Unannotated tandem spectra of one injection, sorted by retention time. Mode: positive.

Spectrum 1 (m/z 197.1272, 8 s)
{"moz": [69.9566, 70.9607, 72.9323, 82.0701, 93.0665, 95.0637, 112.0438, 112.0707, 113.0288, 113.0635, 113.9424, 114.0833, 114.9441, 123.0737, 127.0427, 137.8965, 141.0808, 141.0905, 152.9210, 155.0726, 155.0822, 155.1091, 155.1196, 155.9724, 155.9865, 169.8825], "abundance": [5, 4, 9, 2, 6, 6, 9, 5, 100, 20, 8, 5, 21, 4, 2, 14, 4, 3, 37, 48, 32, 13, 8, 5, 11, 6]}

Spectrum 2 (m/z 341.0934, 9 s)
{"moz": [59.0657, 88.1126, 91.0582, 98.9749, 98.9834, 102.1333, 103.1322, 151.0587, 152.0588, 155.1065, 158.9079, 165.0665, 165.0793, 166.0799, 167.0800, 168.0556, 185.0982, 194.9165, 215.0304, 218.9519, 219.0156, 229.0378, 229.0434, 240.1695, 254.1878, 255.9844, 265.0705, 280.9480, 281.1207, 282.1428, 296.9576, 304.9099, 305.0788, 322.9663, 322.9891, 341.0945], "abundance": [1, 7, 5, 3, 1, 3, 3, 2, 4, 3, 1, 1, 2, 1, 2, 2, 2, 2, 3, 2, 2, 4, 1, 2, 2, 2, 2, 5, 1, 1, 3, 3, 1, 3, 1, 100]}

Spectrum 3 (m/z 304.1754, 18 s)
{"moz": [55.0564, 59.0596, 69.0336, 69.0695, 88.1094, 98.9715, 99.0060, 100.1071, 102.1222, 104.9860, 111.1114, 113.0552, 127.0698, 175.0117, 183.9452, 190.8376, 199.1597, 220.1067, 243.8744, 262.1369, 262.9643, 269.1378, 269.1795, 269.2339, 286.9427, 287.1385, 287.1842, 287.2092], "abundance": [2, 4, 3, 5, 40, 1, 2, 4, 2, 2, 14, 100, 3, 3, 3, 6, 20, 1, 6, 1, 14, 7, 5, 4, 4, 59, 1, 19]}

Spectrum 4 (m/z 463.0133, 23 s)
{"moz": [88.1196, 101.1140, 135.0014, 186.9987, 217.0740, 217.0861, 223.0676, 238.8949, 268.9983, 299.0114, 299.0882, 299.1215, 375.1974, 381.0904, 381.1236, 381.1548, 384.9586, 384.9780, 402.9977, 403.3109, 419.2593, 444.9518, 446.1271, 463.0198], "abundance": [9, 2, 41, 12, 11, 18, 3, 1, 12, 100, 15, 34, 5, 40, 8, 4, 4, 4, 5, 4, 7, 4, 2, 53]}

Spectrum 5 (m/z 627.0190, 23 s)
{"moz": [135.0016, 299.0083, 299.0200, 381.1424, 463.0241, 463.0932, 545.0157, 566.9205, 627.0164], "abundance": [8, 24, 9, 10, 23, 4, 25, 100, 22]}

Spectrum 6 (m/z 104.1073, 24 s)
{"moz": [58.0646, 59.0740, 60.0805, 104.1045], "abundance": [17, 2, 24, 100]}

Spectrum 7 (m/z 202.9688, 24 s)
{"moz": [55.0617, 79.0609, 82.9979, 98.0933, 101.0073, 120.9654, 141.1297, 143.0544, 161.0949, 171.1030, 186.1212, 202.9696], "abundance": [7, 5, 15, 1, 20, 40, 3, 24, 5, 3, 5, 100]}

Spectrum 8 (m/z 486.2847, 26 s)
{"moz": [55.0574, 83.0870, 100.1134, 105.0699, 121.0662, 267.1219, 387.1805, 484.7362, 486.2855], "abundance": [1, 3, 32, 3, 1, 1, 10, 2, 100]}

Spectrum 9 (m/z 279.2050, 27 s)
{"moz": [54.9900, 81.0744, 88.1134, 98.9766, 116.9890, 123.1177, 140.0713, 149.0229, 158.9961, 159.0324, 171.0327, 177.0059, 178.1208, 183.0349, 201.0484, 205.0840, 206.1175, 219.0168, 219.0550, 219.0891, 279.2072], "abundance": [3, 2, 2, 100, 2, 6, 3, 22, 61, 51, 1, 2, 2, 1, 21, 2, 15, 12, 23, 10, 39]}

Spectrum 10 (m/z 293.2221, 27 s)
{"moz": [58.0674, 69.0700, 81.0735, 84.0841, 88.1178, 102.1229, 102.1340, 123.1187, 140.1460, 147.1193, 154.0866, 154.1046, 166.0918, 174.1275, 184.1165, 192.1306, 192.1471, 192.1741, 202.1222, 202.1352, 214.9573, 220.1321, 220.1677, 226.1411, 232.9744, 251.1478, 265.1532, 275.2157, 275.2602, 293.2243], "abundance": [7, 1, 3, 3, 3, 1, 1, 12, 10, 1, 4, 3, 1, 1, 1, 3, 1, 1, 1, 1, 1, 31, 6, 1, 2, 2, 1, 1, 4, 100]}

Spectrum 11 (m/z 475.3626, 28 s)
{"moz": [83.0872, 88.0772, 88.1136, 89.0793, 89.1165, 100.1131, 209.1301, 292.2025, 293.1874, 302.1845, 375.0609, 376.2602, 473.7801, 473.8589, 475.3647], "abundance": [1, 2, 26, 1, 8, 7, 1, 1, 1, 3, 1, 72, 1, 1, 100]}

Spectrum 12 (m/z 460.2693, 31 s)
{"moz": [74.0990, 88.1121, 105.0716, 107.0866, 119.0855, 129.0560, 129.0664, 135.0810, 147.0641, 281.1334, 281.1492, 387.1766, 397.2038, 415.2096, 425.2401, 460.2654], "abundance": [6, 1, 1, 1, 21, 1, 2, 7, 1, 1, 1, 4, 1, 31, 2, 100]}

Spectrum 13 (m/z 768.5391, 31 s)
{"moz": [302.1850, 375.0651, 376.2586, 393.2853, 751.5094, 768.5358], "abundance": [2, 2, 100, 77, 19, 22]}

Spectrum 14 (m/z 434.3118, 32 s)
{"moz": [59.0632, 105.0706, 106.0730, 107.0857, 109.0903, 119.0844, 120.0891, 121.0657, 121.0929, 129.0541, 135.0816, 136.0833, 137.0850, 147.0620, 269.1354, 283.1476, 376.2560, 388.1826, 389.1868, 399.2070, 417.2181, 434.3118], "abundance": [9, 1, 1, 1, 1, 6, 4, 1, 1, 1, 2, 2, 1, 1, 1, 2, 1, 1, 5, 1, 21, 100]}

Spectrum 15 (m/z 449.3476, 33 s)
{"moz": [74.0990, 105.0725, 376.2605, 432.2136, 449.3479], "abundance": [10, 1, 10, 1, 100]}

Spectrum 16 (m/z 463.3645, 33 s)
{"moz": [88.1138, 376.2600, 463.3629], "abundance": [63, 12, 100]}

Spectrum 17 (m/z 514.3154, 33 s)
{"moz": [83.0870, 100.1129, 119.0849, 135.0797, 281.1387, 415.2093, 512.6747, 514.3156], "abundance": [1, 12, 6, 2, 1, 12, 1, 100]}

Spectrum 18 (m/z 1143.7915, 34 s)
{"moz": [376.2597, 393.2868, 751.5090, 768.5366, 1143.7877], "abundance": [57, 100, 31, 94, 25]}

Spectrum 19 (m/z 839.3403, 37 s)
{"moz": [88.1141, 425.1366, 453.1674, 463.3643, 464.3677, 839.3364], "abundance": [3, 2, 6, 83, 100, 1]}

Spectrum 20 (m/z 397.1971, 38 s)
{"moz": [119.0851, 119.0974, 276.9449, 294.2079, 296.1685, 306.2086, 324.1922, 337.1178, 379.2750, 380.2742, 397.1958], "abundance": [7, 3, 6, 4, 6, 6, 5, 6, 10, 100, 23]}

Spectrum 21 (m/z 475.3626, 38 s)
{"moz": [59.0640, 83.0875, 88.1136, 100.1138, 119.0868, 293.1888, 302.1860, 358.2572, 376.2610, 415.2025, 415.2232, 416.2165, 473.8504, 475.3655], "abundance": [1, 1, 1, 6, 1, 2, 3, 1, 73, 1, 1, 2, 1, 100]}

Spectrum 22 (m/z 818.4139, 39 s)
{"moz": [119.0876, 121.0640, 135.0816, 267.1262, 281.1359, 295.1140, 387.1799, 387.2133, 404.1925, 404.2108, 415.2124, 432.2372, 633.5883, 633.6138, 818.4061], "abundance": [14, 1, 6, 3, 5, 2, 23, 4, 3, 11, 100, 50, 7, 2, 35]}

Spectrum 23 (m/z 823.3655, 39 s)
{"moz": [392.2581, 409.1632, 409.2847, 435.8075, 437.1940, 823.3615], "abundance": [4, 27, 2, 1, 100, 32]}

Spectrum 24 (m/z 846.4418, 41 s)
{"moz": [119.0856, 135.0806, 147.0689, 281.1406, 397.1935, 413.8879, 415.2119, 432.2388, 661.6127, 661.6415, 846.4449], "abundance": [10, 4, 1, 5, 2, 1, 100, 43, 9, 3, 30]}

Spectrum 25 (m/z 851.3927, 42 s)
{"moz": [376.2545, 437.1923, 475.3650, 476.3671, 851.4014], "abundance": [1, 100, 10, 14, 30]}

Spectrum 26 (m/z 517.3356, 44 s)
{"moz": [59.0642, 88.1138, 89.1110, 100.1136, 101.1143, 102.1287, 103.0880, 103.1320, 119.0848, 135.0857, 136.0820, 184.0728, 332.8695, 337.1142, 337.1398, 355.1349, 357.1565, 373.1928, 397.1324, 397.1675, 397.1942, 415.2039, 417.2166, 433.9553, 435.1910, 435.9496, 440.1532, 457.1210, 457.1535, 457.1806, 457.1929, 457.2419, 457.2658, 499.0966, 499.3094, 517.3312], "abundance": [1, 2, 1, 2, 4, 16, 2, 6, 1, 1, 2, 1, 1, 5, 1, 1, 1, 1, 1, 1, 1, 1, 1, 1, 1, 1, 1, 3, 1, 2, 2, 2, 1, 1, 1, 100]}

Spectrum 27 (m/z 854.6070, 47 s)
{"moz": [88.1139, 461.8861, 461.9052, 463.3642, 479.3588, 792.7683, 854.6044], "abundance": [5, 1, 1, 100, 66, 4, 30]}

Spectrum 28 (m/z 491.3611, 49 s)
{"moz": [59.0643, 100.1135, 207.1045, 224.1373, 307.0279, 308.1988, 351.1327, 374.2412, 392.2543, 408.2319, 431.1417, 431.2115, 473.1286, 473.2376, 473.3620, 491.3582], "abundance": [1, 6, 1, 1, 1, 21, 3, 20, 62, 1, 2, 1, 1, 2, 1, 100]}

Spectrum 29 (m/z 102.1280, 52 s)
{"moz": [57.0732, 58.0662, 60.0474, 60.0841, 74.1002, 102.1296], "abundance": [1, 1, 50, 28, 1, 100]}

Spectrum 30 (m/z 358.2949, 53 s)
{"moz": [59.0641, 85.0306, 88.1135, 98.9754, 102.1284, 152.0621, 154.9342, 165.0709, 182.0730, 196.9149, 215.0295, 228.0899, 229.0494, 233.0516, 238.0087, 247.0599, 256.9646, 265.0656, 299.2158, 313.1360, 313.1556, 341.0946, 341.1583, 358.2961], "abundance": [1, 7, 3, 2, 3, 4, 1, 4, 2, 4, 2, 3, 2, 1, 2, 1, 30, 1, 4, 2, 1, 62, 1, 100]}

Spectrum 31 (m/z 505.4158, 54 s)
{"moz": [88.1141, 89.0594, 89.1167, 90.0646, 105.0679, 119.0484, 133.0843, 151.0933, 240.1525, 408.3374, 408.3708, 418.3156, 425.3713, 425.3969, 445.1657, 445.2074, 473.3649, 487.3171, 505.4089], "abundance": [19, 1, 1, 1, 5, 1, 3, 1, 1, 21, 1, 7, 12, 1, 5, 3, 1, 1, 100]}

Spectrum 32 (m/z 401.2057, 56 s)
{"moz": [59.0632, 59.0697, 88.1131, 89.1150, 89.1226, 102.1224, 159.1136, 214.9512, 265.2734, 280.9281, 296.9514, 296.9931, 340.9621, 340.9803, 341.1029, 341.2254, 356.9226, 383.3019, 384.2688, 384.2885, 401.2097], "abundance": [27, 10, 61, 12, 2, 5, 10, 7, 3, 8, 20, 6, 7, 7, 7, 2, 2, 9, 3, 8, 100]}

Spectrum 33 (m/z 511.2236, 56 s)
{"moz": [83.0501, 88.1108, 91.0557, 119.0840, 119.1102, 175.0181, 215.0463, 255.0822, 275.0649, 293.0838, 315.1011, 393.1463, 407.1268, 433.1727, 433.1824, 433.2140, 451.0734, 511.2244], "abundance": [3, 1, 2, 9, 2, 3, 7, 2, 1, 2, 5, 35, 2, 12, 1, 2, 1, 100]}

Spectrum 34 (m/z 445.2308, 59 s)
{"moz": [59.0626, 59.0730, 102.1220, 102.1339, 202.9634, 315.1852, 333.0982, 340.9765, 385.2192, 386.2338, 386.2518, 428.3060, 428.3321, 445.2325], "abundance": [14, 4, 2, 7, 3, 3, 9, 6, 6, 6, 3, 20, 3, 100]}

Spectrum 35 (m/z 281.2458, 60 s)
{"moz": [57.0747, 58.0809, 65.0380, 67.0603, 69.0730, 71.0845, 84.0837, 95.0822, 98.9754, 100.9770, 110.1051, 123.0394, 138.0226, 149.0259, 150.0275, 151.0272, 155.1445, 158.9900, 159.0345, 160.9937, 161.0391, 179.1557, 196.1522, 197.0983, 197.1121, 197.1369, 198.1409, 203.0510, 205.0888, 207.0961, 220.9710, 221.0402, 221.0686, 222.1580, 263.2423, 263.2572], "abundance": [4, 9, 6, 11, 9, 6, 8, 5, 18, 14, 4, 8, 6, 32, 92, 100, 7, 7, 11, 15, 9, 14, 2, 26, 7, 10, 5, 10, 13, 23, 5, 11, 3, 11, 23, 6]}

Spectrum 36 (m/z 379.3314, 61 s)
{"moz": [81.0714, 83.0882, 84.0921, 100.1145, 101.1177, 101.1281, 102.1294, 123.0754, 123.1197, 149.0215, 154.9359, 170.1232, 196.9479, 198.9563, 214.9529, 218.1591, 236.1282, 236.1652, 236.1857, 238.1528, 240.1959, 256.9633, 257.0017, 258.9405, 258.9522, 258.9652, 275.0121, 279.0940, 280.0987, 296.1616, 306.2390, 319.0099, 319.0227, 319.1576, 379.3325], "abundance": [1, 2, 1, 11, 3, 1, 1, 1, 5, 1, 1, 2, 3, 1, 22, 1, 1, 6, 1, 1, 8, 4, 2, 1, 2, 9, 2, 2, 2, 2, 18, 2, 2, 7, 100]}

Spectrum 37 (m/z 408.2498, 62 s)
{"moz": [57.0745, 71.0916, 88.1113, 149.0231, 149.0378, 167.0355, 205.1009, 222.1138, 222.1296, 223.1099, 306.1851, 324.1908, 346.2362, 348.1560, 372.2374, 390.2221, 390.2470, 390.2673, 391.2762, 391.2921, 391.3513, 408.2489], "abundance": [4, 2, 6, 13, 2, 3, 2, 4, 1, 9, 13, 16, 1, 4, 6, 7, 6, 4, 13, 6, 3, 100]}

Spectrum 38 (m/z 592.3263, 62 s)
{"moz": [83.0837, 88.1124, 89.1130, 100.1105, 355.9917, 371.1585, 429.1669, 532.1353, 557.2640, 592.3340], "abundance": [1, 33, 4, 2, 8, 6, 9, 20, 8, 100]}

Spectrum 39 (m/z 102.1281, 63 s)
{"moz": [57.0721, 58.0672, 59.9064, 60.0479, 60.0842, 61.0746, 74.0986, 84.0815, 102.1302], "abundance": [1, 2, 1, 40, 28, 1, 1, 1, 100]}

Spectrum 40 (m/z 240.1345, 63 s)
{"moz": [55.0562, 67.0588, 73.0308, 81.0727, 84.0826, 85.0406, 98.9780, 110.0440, 114.0282, 115.0115, 120.0917, 123.1268, 127.0867, 127.1067, 156.0765, 158.1543, 177.0533, 180.9829, 195.1174, 198.0833, 198.1396, 223.1190, 240.1383], "abundance": [2, 5, 6, 3, 6, 27, 8, 3, 3, 3, 3, 3, 48, 12, 4, 82, 6, 13, 11, 15, 12, 14, 100]}

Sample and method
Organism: Mus musculus
Run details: material: sciatic nerve; genotype: db/db; enos background: +/+; health: diabetic
Data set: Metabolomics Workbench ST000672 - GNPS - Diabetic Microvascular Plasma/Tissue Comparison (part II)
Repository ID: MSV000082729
